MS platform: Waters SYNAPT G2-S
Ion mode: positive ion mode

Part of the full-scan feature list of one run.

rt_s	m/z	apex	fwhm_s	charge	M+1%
129	213.889	2.4e2	12	-	-
129	112.955	1.9e2	6	-	-
129	172.975	1.9e2	13	-	-
129	347.815	1.5e2	8	-	-
129	392.816	1.3e2	13	-	-
129	89.940	1.2e2	5	-	-
129	296.906	1.0e2	5	-	-
130	241.882	3.4e2	11	-	-
130	214.916	2.8e2	15	-	-
130	307.857	1.6e2	12	-	-
130	115.966	1.2e2	7	-	-
130	103.956	1.2e2	18	-	-
130	295.840	9.7e1	8	-	-
131	156.889	1.8e2	9	-	-
131	261.907	1.4e2	10	-	-
132	301.073	1.9e2	14	-	-
132	219.936	1.5e2	17	-	-
132	141.001	1.3e2	22	-	-
132	194.006	1.0e2	5	-	-
133	223.908	2.0e2	11	-	-
133	131.081	1.5e2	18	-	-
133	268.906	1.3e2	5	-	-
133	270.884	1.2e2	7	-	-
133	194.936	1.2e2	16	-	-
133	152.903	1.1e2	25	-	-
133	101.962	1.0e2	13	-	-
134	250.952	1.9e2	5	-	-
134	138.962	1.2e2	4	-	-
134	150.913	1.1e2	4	-	-
134	125.984	1.1e2	6	-	-
134	152.058	8.7e1	12	-	-
134	179.062	8.1e1	12	-	-
134	259.870	7.2e1	7	-	-
134	122.060	6.5e1	4	-	-
135	104.008	3.0e2	5	-	-
135	140.962	2.7e2	3	-	-
135	184.992	1.5e2	32	-	-
136	114.971	2.5e2	6	-	-
136	242.885	1.5e2	12	-	-
136	199.178	9.6e1	7	-	-
136	112.053	8.7e1	5	-	-
137	190.938	1.5e2	6	-	-
137	161.095	1.5e2	9	-	-
137	192.944	2.9e2	7	-	-
137	116.975	2.8e2	12	-	-
137	210.932	1.9e2	10	-	-
137	191.143	1.4e2	13	-	-
137	173.930	1.2e2	6	-	-
137	230.864	6.4e1	10	-	-
138	155.973	1.7e2	17	-	-
138	173.870	1.1e2	8	-	-
140	98.973	1.9e2	24	-	-
140	259.892	1.6e2	7	-	-
140	251.906	8.9e1	7	-	-
141	94.965	3.1e2	6	-	-
141	241.881	2.9e2	15	-	-
141	192.937	2.4e2	7	-	-
141	179.917	1.7e2	6	-	-
141	279.862	1.4e2	28	-	-
141	120.012	1.3e2	19	-	-
141	168.953	1.3e2	10	-	-
142	194.117	3.6e2	9	-	-
142	166.957	1.4e2	15	-	-
142	195.928	8.3e1	15	-	-
143	149.023	2.6e2	13	-	-
143	258.882	2.0e2	4	-	-
143	268.906	2.0e2	5	-	-
143	194.935	1.4e2	23	-	-
143	122.059	1.4e2	4	-	-
144	138.971	1.9e2	27	-	-
144	347.819	1.8e2	8	-	-
144	150.914	1.0e2	6	-	-
144	96.938	9.5e1	16	-	-
145	175.919	2.0e2	10	-	-
145	280.868	1.9e2	8	-	-
145	184.993	1.8e2	10	-	-
145	170.095	1.2e2	12	-	-
145	159.970	9.4e1	12	-	-
145	140.068	8.1e1	15	-	-
145	291.868	8.0e1	9	-	-
145	151.923	2.5e2	9	-	-
145	136.060	1.9e2	7	-	-
145	114.963	1.9e2	10	-	-
145	158.962	9.9e1	13	-	-
146	178.910	2.3e2	11	-	-
146	207.990	2.1e2	5	-	-
146	93.975	1.9e2	6	-	-
146	260.936	1.4e2	9	-	-
146	158.973	9.7e1	15	-	-
147	262.857	2.2e2	5	-	-
147	114.984	1.3e2	28	-	-
147	138.988	1.3e2	8	-	-
147	70.941	1.2e2	18	-	-
148	192.948	3.5e2	11	-	-
148	268.910	2.4e2	4	-	-
148	98.984	1.2e2	12	-	-
148	116.029	7.1e1	21	-	-
149	142.962	3.1e2	23	-	-
149	154.981	1.9e2	10	-	-
149	307.858	1.7e2	12	-	-
